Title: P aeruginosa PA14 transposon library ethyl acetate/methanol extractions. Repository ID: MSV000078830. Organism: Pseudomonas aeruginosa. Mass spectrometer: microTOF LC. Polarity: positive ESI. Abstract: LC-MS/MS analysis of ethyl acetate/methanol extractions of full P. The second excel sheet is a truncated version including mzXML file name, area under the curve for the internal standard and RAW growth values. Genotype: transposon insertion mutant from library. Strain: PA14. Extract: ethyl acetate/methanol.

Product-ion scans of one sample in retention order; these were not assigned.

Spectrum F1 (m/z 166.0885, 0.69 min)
mass,Intensity
77.039,12
79.054,3
91.055,15
93.070,9
95.049,17
102.047,4
103.055,81
104.058,9
105.047,16
107.050,4
118.066,4
119.070,3
120.082,100
121.086,7

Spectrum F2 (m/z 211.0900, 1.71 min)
mass,Intensity
98.099,7
110.072,24
141.057,5
149.117,8
158.066,5
160.075,7
167.061,7
168.067,100
169.075,13
172.995,8
182.071,6
183.090,45
184.094,5
184.159,6
193.070,8
196.061,44
197.068,11
207.118,6

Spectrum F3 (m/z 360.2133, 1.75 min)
mass,Intensity
72.082,15
86.097,56
87.095,10
102.051,11
127.049,11
130.052,11
147.078,38
148.069,16
166.057,11
185.166,65
187.129,10
226.115,10
227.108,19
228.113,12
244.129,100
245.131,44
247.136,18
346.151,10

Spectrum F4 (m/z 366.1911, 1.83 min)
mass,Intensity
70.068,19
86.099,10
110.072,100
136.082,29
146.059,18
163.114,12
166.062,61
176.034,12
178.138,13
190.132,15
203.098,25
212.097,10
223.155,47
234.126,26
235.121,22
251.151,26
279.136,10
344.173,10

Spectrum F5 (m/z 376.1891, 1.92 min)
mass,Intensity
125.073,33
136.082,10
153.102,14
155.083,9
156.081,12
181.096,40
183.071,8
184.107,9
199.093,8
217.096,13
228.087,8
229.152,100
239.139,47
265.147,9
267.143,15
294.180,33
312.194,70
313.178,17

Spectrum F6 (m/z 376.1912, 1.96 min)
mass,Intensity
120.078,11
125.069,14
136.078,11
143.116,18
153.102,27
154.108,19
181.096,28
183.071,15
197.067,11
228.103,10
229.153,68
230.154,11
233.125,12
239.142,23
266.184,12
294.179,21
312.189,100
313.198,12

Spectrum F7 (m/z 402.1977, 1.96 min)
mass,Intensity
72.083,10
102.051,9
116.070,19
142.055,10
148.061,13
159.078,100
183.149,10
186.085,9
187.073,36
193.079,10
197.132,17
201.122,8
214.116,12
217.083,12
264.174,10
309.042,9
351.233,8
385.200,10

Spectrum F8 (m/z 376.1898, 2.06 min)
mass,Intensity
116.068,12
130.054,12
136.076,100
145.082,11
146.105,11
151.069,10
155.078,11
169.093,12
191.071,12
197.120,11
214.088,11
229.151,26
244.173,15
251.194,17
267.138,11
276.140,11
287.103,11
312.186,20

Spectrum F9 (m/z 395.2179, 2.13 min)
mass,Intensity
70.070,36
110.073,100
120.083,29
155.093,71
156.095,19
195.118,12
217.116,48
221.103,28
235.116,14
244.159,17
245.106,17
249.096,56
250.105,13
266.123,94
276.179,12
302.152,15
322.185,20
346.166,18

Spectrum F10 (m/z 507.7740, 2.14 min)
mass,Intensity
110.075,15
181.095,23
208.107,25
213.132,28
217.119,93
226.121,16
235.116,16
263.146,16
266.125,42
300.150,22
314.174,100
327.151,19
345.161,24
346.160,21
363.170,31
446.211,23
473.228,18
474.216,22

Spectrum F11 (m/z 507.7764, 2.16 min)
mass,Intensity
110.072,22
155.094,20
182.097,14
217.119,100
218.122,12
235.118,15
237.118,12
266.129,29
300.148,15
314.169,80
328.682,13
345.165,25
346.152,12
363.179,40
446.220,13
473.224,17
474.213,36
491.235,15

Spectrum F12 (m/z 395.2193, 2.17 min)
mass,Intensity
110.073,37
111.072,6
155.092,57
156.093,13
205.095,6
217.118,37
220.126,8
221.102,22
229.154,7
235.114,16
245.115,8
249.096,40
266.125,100
293.194,6
296.162,7
302.164,7
314.168,7
363.173,8

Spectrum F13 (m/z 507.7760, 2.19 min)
mass,Intensity
110.072,34
155.092,20
191.081,18
208.109,14
209.096,12
217.119,100
235.120,22
237.116,16
246.121,16
266.126,33
267.121,13
314.171,68
345.167,17
346.154,18
363.178,37
446.215,18
473.227,23
474.210,31

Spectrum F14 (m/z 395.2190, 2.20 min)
mass,Intensity
86.097,16
110.073,63
155.092,35
156.095,14
181.099,15
211.140,15
217.121,26
231.092,11
245.126,11
248.112,13
249.102,28
250.103,17
266.125,100
267.128,18
314.165,17
317.163,13
339.207,13
363.176,13

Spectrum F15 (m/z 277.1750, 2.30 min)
mass,Intensity
70.066,71
71.073,9
84.044,22
86.096,34
98.061,10
130.050,39
147.078,22
152.082,10
169.133,71
181.136,13
183.147,100
184.151,27
197.126,14
198.133,13
211.142,55
227.098,15
244.130,20
264.205,19

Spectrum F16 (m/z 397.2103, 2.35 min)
mass,Intensity
70.066,11
72.085,7
170.057,6
175.101,4
183.150,10
217.117,11
225.120,4
229.154,100
230.156,8
235.120,5
248.138,5
256.996,5
266.119,7
268.155,7
310.147,4
328.140,7
363.179,4
365.019,4

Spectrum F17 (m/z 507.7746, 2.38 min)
mass,Intensity
155.092,20
159.089,20
181.095,51
199.107,25
217.118,61
227.115,21
237.122,29
246.126,23
266.128,21
314.169,100
328.185,51
345.162,37
346.147,27
363.184,29
377.212,21
446.215,22
460.248,24
473.227,27

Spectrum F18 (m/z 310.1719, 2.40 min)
mass,Intensity
70.067,17
84.079,11
104.056,25
108.054,7
120.081,38
127.077,6
129.101,13
130.085,35
147.110,42
217.133,58
226.156,14
227.141,13
244.167,100
245.161,18
246.299,8
281.088,7
282.202,8
300.169,23

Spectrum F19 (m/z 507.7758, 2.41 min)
mass,Intensity
110.076,20
120.073,24
155.096,34
159.090,22
208.108,31
217.119,80
235.114,35
245.095,22
266.125,27
300.142,18
310.152,24
314.176,100
328.173,25
345.165,21
346.147,19
363.179,45
473.225,25
474.205,35

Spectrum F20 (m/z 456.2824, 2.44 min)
mass,Intensity
70.066,14
115.085,15
169.132,27
197.128,35
198.126,52
226.121,90
227.117,14
242.150,56
243.136,45
244.139,18
245.130,15
260.161,33
263.140,25
307.182,13
340.184,35
357.213,100
358.217,29
360.193,22

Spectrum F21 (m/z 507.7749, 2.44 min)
mass,Intensity
155.095,15
181.095,47
213.123,18
217.118,100
237.117,23
246.116,13
266.127,47
295.148,15
300.140,13
310.175,21
314.169,36
328.173,22
345.164,26
346.153,16
363.168,18
474.206,16
475.220,15
491.225,18

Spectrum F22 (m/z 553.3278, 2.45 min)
mass,Intensity
167.082,5
183.149,21
195.077,7
199.183,9
211.140,5
212.102,38
229.155,100
230.124,12
244.129,10
245.116,16
284.157,7
309.149,17
324.217,6
325.186,16
326.178,16
327.163,6
343.189,13
440.254,13

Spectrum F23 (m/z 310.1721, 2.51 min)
mass,Intensity
70.065,43
84.082,29
98.065,8
104.051,32
106.049,6
120.080,58
129.101,11
130.090,23
147.113,40
148.115,6
209.130,13
217.133,57
218.137,8
226.152,17
227.136,8
244.166,100
245.160,18
300.172,19

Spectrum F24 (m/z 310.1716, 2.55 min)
mass,Intensity
70.067,21
84.080,10
101.107,16
104.055,27
120.082,38
125.073,15
126.052,8
129.100,31
130.091,14
147.112,45
148.110,13
181.096,21
184.073,9
217.131,41
226.161,12
244.165,100
245.139,12
300.167,10

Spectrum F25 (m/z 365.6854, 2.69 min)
mass,Intensity
94.069,8
116.067,8
120.087,12
122.077,9
131.052,10
147.113,11
167.082,100
168.001,8
168.084,8
193.114,9
197.076,8
217.135,48
223.087,9
226.163,13
244.169,62
245.138,14
257.095,12
357.171,10

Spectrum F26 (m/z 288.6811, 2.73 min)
mass,Intensity
70.064,5
83.057,7
86.093,5
95.056,6
110.072,100
111.073,7
116.072,8
117.073,6
155.088,4
178.132,65
179.136,8
181.110,5
192.150,6
194.116,6
206.125,7
220.150,4
223.155,60
251.154,19

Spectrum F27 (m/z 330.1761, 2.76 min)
mass,Intensity
70.066,35
71.076,12
98.061,16
120.081,38
121.086,12
141.102,68
169.100,100
183.113,22
192.039,16
199.116,23
217.133,36
225.115,19
227.112,26
229.115,22
245.133,55
270.164,32
271.158,13
298.156,36

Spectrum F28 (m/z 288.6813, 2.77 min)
mass,Intensity
70.067,11
93.040,6
95.062,9
107.063,4
110.072,100
116.071,15
125.109,5
138.068,11
178.134,58
179.136,8
206.126,4
218.130,5
223.157,78
224.160,13
233.140,5
234.121,11
251.151,18
252.153,5

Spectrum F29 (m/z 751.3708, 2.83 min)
mass,Intensity
120.083,12
136.074,18
166.087,20
169.131,18
197.132,26
198.137,10
233.131,40
261.120,44
263.139,100
264.140,13
326.172,38
360.193,20
374.169,17
392.180,11
461.230,43
489.235,52
490.242,14
751.363,24

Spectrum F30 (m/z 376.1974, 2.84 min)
mass,Intensity
86.063,8
109.077,11
136.078,28
147.039,9
153.105,8
169.129,12
182.084,29
185.043,8
198.124,8
210.077,100
211.087,46
229.154,33
244.171,8
249.098,8
261.113,9
305.166,9
319.345,9
326.170,9

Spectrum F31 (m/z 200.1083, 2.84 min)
mass,Intensity
108.114,10
130.069,7
131.074,10
144.045,8
158.074,7
159.063,40
168.081,33
169.085,9
172.072,29
173.078,10
183.891,4
184.076,45
185.083,37
200.109,100

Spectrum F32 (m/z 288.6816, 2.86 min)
mass,Intensity
70.066,8
83.062,10
84.080,4
86.096,5
93.044,6
95.059,14
96.069,4
110.073,100
111.075,4
116.072,12
155.091,5
178.134,39
179.135,9
181.113,3
206.130,6
223.156,43
224.163,4
251.154,14

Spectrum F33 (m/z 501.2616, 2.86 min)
mass,Intensity
70.068,17
127.087,15
136.077,30
155.081,35
183.151,35
184.079,21
213.084,29
217.132,27
229.099,23
230.115,100
231.118,27
233.130,23
245.124,18
252.134,14
261.124,19
301.191,28
337.229,30
408.192,20

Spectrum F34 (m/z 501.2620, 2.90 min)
mass,Intensity
70.066,15
120.079,16
133.059,12
136.079,13
155.081,49
183.149,51
213.087,36
217.135,24
230.112,100
231.114,14
233.129,45
240.168,24
245.127,19
252.134,31
261.121,32
301.193,15
337.221,35
338.224,14

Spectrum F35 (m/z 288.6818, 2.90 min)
mass,Intensity
70.067,7
86.094,9
95.061,9
110.072,100
111.076,10
116.073,14
138.068,5
155.093,5
164.079,4
178.132,46
179.134,5
181.102,4
183.149,4
206.122,8
223.156,53
224.162,4
234.115,3
251.151,18

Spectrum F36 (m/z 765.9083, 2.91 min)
mass,Intensity
70.066,4
120.082,5
127.091,6
155.081,22
156.084,4
183.145,7
229.154,100
233.138,4
252.133,4
261.123,3
302.151,9
337.226,10
365.213,11
376.225,4
399.200,4
530.290,10
594.327,9
595.328,4

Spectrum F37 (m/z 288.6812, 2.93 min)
mass,Intensity
70.066,18
80.053,11
95.060,21
110.072,76
111.076,10
115.061,10
124.021,8
150.100,15
159.069,10
161.110,20
175.063,8
178.131,98
184.142,12
223.157,100
250.156,14
251.150,35
270.183,14
271.700,11

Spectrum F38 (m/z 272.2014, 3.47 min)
mass,Intensity
144.047,6
145.051,11
152.066,7
157.089,7
159.067,15
162.057,12
172.075,31
175.061,7
179.056,7
184.074,34
185.077,25
186.081,8
197.066,7
201.077,7
202.099,7
214.125,6
270.182,49
272.200,100

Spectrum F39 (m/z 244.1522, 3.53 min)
mass,Intensity
130.062,23
131.082,18
146.059,27
158.063,18
159.069,90
160.068,61
161.069,16
162.049,22
163.065,22
172.076,100
173.089,25
175.055,41
176.068,25
184.077,53
186.087,24
198.079,24
212.111,23
242.160,16

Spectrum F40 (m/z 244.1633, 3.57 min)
mass,Intensity
105.041,10
120.078,9
145.051,7
156.085,9
159.065,100
160.066,8
166.057,12
167.077,10
168.075,7
172.077,22
173.070,10
175.058,15
176.068,8
184.072,46
185.077,14
186.082,22
212.097,9
242.149,9

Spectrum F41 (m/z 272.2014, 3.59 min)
mass,Intensity
128.121,4
128.894,4
158.049,5
159.069,57
160.074,10
168.075,7
169.085,3
170.073,3
172.076,18
175.060,4
184.075,30
185.077,14
187.094,6
191.055,5
198.093,6
215.040,4
270.186,34
272.201,100

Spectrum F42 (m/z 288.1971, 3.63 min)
mass,Intensity
131.067,11
140.052,10
147.073,12
159.066,43
160.075,26
172.077,24
173.079,21
175.061,32
182.089,11
184.074,41
186.086,23
197.075,11
198.088,26
240.136,14
270.184,77
271.188,14
286.180,50
288.193,100

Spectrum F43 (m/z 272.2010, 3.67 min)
mass,Intensity
130.062,5
144.975,8
159.065,45
160.075,16
161.077,6
162.821,5
168.079,14
172.077,52
173.078,22
174.103,5
175.066,10
184.075,56
185.083,13
186.087,14
199.095,7
225.042,6
270.184,59
272.202,100

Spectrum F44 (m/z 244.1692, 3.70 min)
mass,Intensity
113.100,3
130.076,3
146.060,6
148.068,3
158.075,4
159.067,46
160.070,7
161.077,3
162.057,3
172.075,38
173.081,5
175.062,6
176.059,3
184.072,24
185.082,7
188.072,7
242.158,16
244.169,100

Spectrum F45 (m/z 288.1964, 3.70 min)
mass,Intensity
146.059,10
147.054,9
159.065,47
160.069,12
162.049,15
174.052,10
175.066,29
184.074,30
186.058,13
188.066,11
189.072,10
197.073,8
198.085,13
227.122,11
270.184,57
271.199,12
286.178,63
288.194,100

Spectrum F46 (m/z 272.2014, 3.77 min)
mass,Intensity
158.058,10
159.068,31
160.071,13
161.080,6
168.082,5
169.069,3
172.076,16
173.093,4
174.069,4
175.058,6
184.077,41
185.079,25
186.085,8
188.072,4
198.097,7
200.102,6
270.185,32
272.201,100

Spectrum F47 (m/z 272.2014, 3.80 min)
mass,Intensity
129.068,4
146.051,4
159.068,55
160.071,13
168.100,5
172.076,24
175.068,6
176.068,6
180.082,4
183.066,3
184.076,32
185.083,36
186.089,11
196.114,4
198.092,4
200.107,4
270.183,54
272.198,100

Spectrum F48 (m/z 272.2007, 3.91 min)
mass,Intensity
146.059,4
158.055,4
159.067,49
160.073,7
168.077,5
172.074,24
173.081,3
175.065,4
184.076,35
185.083,17
186.084,9
187.099,5
188.069,3
198.094,4
199.110,4
229.173,3
270.184,36
272.201,100

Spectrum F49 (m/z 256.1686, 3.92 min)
mass,Intensity
146.058,14
158.055,19
159.065,31
160.074,13
162.052,9
172.077,25
174.056,14
175.062,32
183.065,25
184.075,100
185.081,11
186.056,39
198.091,60
199.094,10
200.071,15
202.082,10
212.100,31
224.135,8

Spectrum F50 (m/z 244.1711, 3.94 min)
mass,Intensity
130.064,4
145.053,2
158.056,2
159.067,60
160.072,8
168.081,4
169.077,2
170.058,1
172.076,24
173.076,3
174.088,1
177.037,2
183.065,1
184.076,19
185.081,15
186.080,3
242.154,23
244.170,100

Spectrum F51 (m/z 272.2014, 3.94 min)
mass,Intensity
159.067,24
160.075,2
166.065,2
168.081,2
169.085,3
172.076,20
173.085,7
174.071,2
175.067,3
183.068,2
184.076,23
185.080,15
186.088,6
188.066,3
200.096,2
227.151,2
270.185,33
272.202,100

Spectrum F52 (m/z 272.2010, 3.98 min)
mass,Intensity
146.064,2
158.059,8
159.067,42
160.073,12
168.080,3
172.076,25
173.080,3
174.078,2
175.063,4
178.044,2
184.075,18
185.082,23
186.086,9
198.091,5
200.112,3
252.175,3
270.186,51
272.200,100

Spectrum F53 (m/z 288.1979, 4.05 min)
mass,Intensity
144.040,4
146.059,6
147.069,5
158.061,6
159.070,17
175.060,22
176.066,5
184.076,11
185.079,4
186.065,10
188.070,5
189.078,4
198.089,15
199.092,6
210.087,4
270.185,4
286.180,31
288.195,100

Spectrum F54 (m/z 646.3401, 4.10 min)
mass,Intensity
78.876,7
147.062,7
153.121,7
174.103,8
258.149,13
260.166,100
261.171,11
327.252,7
356.195,9
409.150,15
434.281,6
499.308,5

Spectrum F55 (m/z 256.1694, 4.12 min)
mass,Intensity
146.066,31
147.063,31
159.065,54
160.075,15
161.053,11
172.075,45
173.084,16
174.058,12
175.060,62
176.064,11
184.081,10
185.080,10
186.055,100
188.075,22
198.088,18
200.072,10
201.077,11
256.169,22

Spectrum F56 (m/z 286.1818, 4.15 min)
mass,Intensity
144.044,5
146.055,5
158.060,21
159.067,41
162.054,13
172.076,7
175.060,26
183.067,7
184.075,26
185.086,9
186.061,10
188.076,7
198.091,32
199.096,9
212.105,10
270.180,8
284.204,9
286.179,100

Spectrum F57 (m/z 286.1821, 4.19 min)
mass,Intensity
147.070,7
158.061,7
159.068,33
162.052,19
172.079,12
174.059,9
175.063,28
183.065,14
184.073,42
185.081,9
186.066,13
188.066,9
198.090,32
200.071,7
202.087,7
212.111,9
226.121,7
286.180,100

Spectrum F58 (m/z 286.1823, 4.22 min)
mass,Intensity
146.058,9
158.060,16
159.068,53
160.074,17
162.056,19
172.074,22
175.062,31
176.072,9
183.070,12
184.077,45
185.082,12
186.060,17
188.073,11
198.091,48
199.092,10
212.107,13
268.172,8
286.180,100

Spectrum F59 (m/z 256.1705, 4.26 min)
mass,Intensity
115.054,8
146.059,30
147.065,12
159.067,100
160.076,10
168.077,14
172.076,50
173.082,8
174.052,11
175.064,21
183.071,7
184.077,54
185.082,24
186.054,79
188.068,9
198.090,20
201.077,9
256.171,70

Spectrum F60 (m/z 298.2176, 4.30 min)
mass,Intensity
105.035,12
144.040,15
145.044,30
159.068,100
160.076,24
161.077,11
162.049,15
172.077,71
173.082,20
176.073,13
183.071,25
184.086,14
185.077,15
196.075,17
197.103,12
200.073,11
212.106,12
213.101,13

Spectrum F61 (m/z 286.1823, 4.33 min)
mass,Intensity
146.062,8
158.060,14
159.066,49
160.074,10
162.055,13
172.077,19
174.052,8
175.063,35
183.069,11
184.076,35
185.080,12
186.064,19
188.070,10
198.091,38
199.096,5
212.107,8
284.196,11
286.179,100

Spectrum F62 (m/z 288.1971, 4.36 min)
mass,Intensity
146.062,4
158.060,8
159.067,28
160.072,7
162.054,9
172.075,10
174.051,5
175.062,19
176.069,4
184.075,18
185.081,5
186.086,13
188.070,7
198.091,13
212.106,4
226.122,4
286.179,39
288.196,100

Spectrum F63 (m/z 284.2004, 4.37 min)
mass,Intensity
146.059,21
158.059,40
159.069,100
160.076,31
162.052,25
172.075,47
175.062,43
176.065,19
183.067,32
184.074,74
185.083,32
186.057,40
188.070,25
198.091,96
202.088,16
212.107,19
240.137,21
284.198,36

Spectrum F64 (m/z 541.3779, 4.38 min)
mass,Intensity
147.108,3
160.068,2
185.077,2
270.183,100
271.186,17
272.200,72
273.205,11
274.201,3
276.146,2
287.190,2
355.030,4
446.534,3
451.396,2
489.587,2

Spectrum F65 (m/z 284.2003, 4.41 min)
mass,Intensity
146.061,17
158.058,41
159.068,73
160.076,20
162.057,35
172.074,42
174.051,16
175.064,53
183.066,22
184.075,100
185.085,26
186.055,55
188.070,35
198.092,87
201.078,14
212.105,19
240.131,16
284.200,38

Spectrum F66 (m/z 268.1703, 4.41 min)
mass,Intensity
158.062,2
159.068,30
160.073,6
168.080,11
172.075,25
173.080,5
183.062,2
184.076,100
185.083,52
186.090,14
198.091,8
199.093,3
211.097,2

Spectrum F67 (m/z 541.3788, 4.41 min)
mass,Intensity
119.088,4
186.084,2
268.169,2
270.185,100
271.193,13
272.201,78
273.198,7
278.071,2
286.175,4
372.135,2
377.966,3
401.225,3
481.021,2

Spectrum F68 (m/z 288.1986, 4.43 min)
mass,Intensity
146.060,4
158.059,6
159.068,30
160.073,4
162.055,8
172.075,8
175.061,11
176.069,3
183.068,4
184.075,10
185.080,4
186.084,6
188.070,4
198.091,15
199.097,3
212.105,3
286.182,23
288.197,100

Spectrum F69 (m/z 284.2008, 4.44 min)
mass,Intensity
146.059,27
158.058,37
159.069,62
160.075,14
162.055,22
172.074,31
174.055,20
175.062,27
183.067,33
184.076,81
185.084,32
186.058,25
188.071,14
198.091,100
199.097,19
212.109,23
226.122,12
284.199,27

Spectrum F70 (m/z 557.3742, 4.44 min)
mass,Intensity
159.061,6
162.049,5
174.052,5
185.086,7
199.085,5
258.152,5
270.183,100
271.184,33
272.200,62
273.214,7
284.203,10
286.181,57
287.181,23
288.194,55
289.211,5
313.066,5
380.349,5
421.847,5

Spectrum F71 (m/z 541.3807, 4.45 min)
mass,Intensity
129.053,2
160.067,2
270.184,100
271.188,15
272.198,50
273.204,10
285.195,2
292.049,2
442.502,3

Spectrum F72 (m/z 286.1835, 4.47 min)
mass,Intensity
158.061,15
159.067,67
160.074,9
162.053,22
172.075,30
175.062,23
183.070,22
184.076,49
185.081,12
186.078,9
188.070,10
198.091,51
199.096,9
212.106,13
226.122,7
240.138,7
284.199,8
286.181,100

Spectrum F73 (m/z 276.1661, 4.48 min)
mass,Intensity
146.060,6
147.067,6
159.065,4
160.071,4
175.062,48
176.065,6
188.069,15
189.076,3
273.206,13
274.182,100

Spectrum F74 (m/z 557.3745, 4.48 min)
mass,Intensity
159.060,4
175.063,3
176.068,2
185.095,4
198.088,3
222.107,3
250.922,3
270.187,100
271.193,11
272.198,48
273.204,9
284.195,4
286.178,88
287.177,19
288.195,29
289.189,3
300.187,2
494.408,3
